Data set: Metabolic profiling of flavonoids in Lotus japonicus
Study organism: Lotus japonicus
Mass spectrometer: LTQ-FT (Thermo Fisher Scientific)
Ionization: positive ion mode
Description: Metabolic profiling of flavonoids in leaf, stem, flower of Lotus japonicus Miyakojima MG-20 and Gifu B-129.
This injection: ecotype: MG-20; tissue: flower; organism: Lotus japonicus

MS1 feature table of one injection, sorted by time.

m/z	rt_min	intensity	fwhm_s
287.1619	6.58	2.1e4	30
744.0837	6.64	3.1e4	17
609.1908	6.64	2.4e4	16
571.2353	6.64	2.4e4	14
235.1803	6.64	1.6e4	25
263.0163	6.64	1.5e4	22
723.2311	6.64	1.2e4	13
800.2880	6.64	7.9e3	21
1102.6573	6.70	1.1e4	34
294.2639	6.70	8.9e3	25
305.1422	6.70	4.1e3	18
821.1976	6.76	1.3e4	18
376.0335	6.76	1.1e4	56
374.5575	6.76	5.5e3	14
266.2326	6.82	1.4e4	46
737.2470	6.88	3.8e4	18
605.2042	6.88	2.3e4	22
1104.7078	6.88	9.2e3	36
643.1485	6.94	4.2e4	14
445.1667	6.94	1.8e4	25
304.6408	7.00	1.4e4	78
651.1157	7.12	4.1e4	11
381.1328	7.24	3.9e4	14
1218.7758	7.24	3.8e4	25
466.1323	7.24	2.9e4	18
1220.7819	7.28	1.1e4	18
405.4611	7.28	5.8e3	62
249.2061	7.35	3.2e4	62
550.8490	7.35	1.8e4	169
382.0828	7.35	7.3e3	55
383.0777	7.35	4.7e3	24
550.8416	7.41	9.1e3	84
1139.5754	7.41	6.2e3	38
322.2589	7.41	5.1e3	20
476.1800	7.41	5.0e3	16
746.3293	7.48	3.7e4	42
360.1503	7.48	2.2e4	55
235.1805	7.48	1.7e4	29
374.5641	7.48	7.6e3	54
380.2243	7.48	4.4e3	40
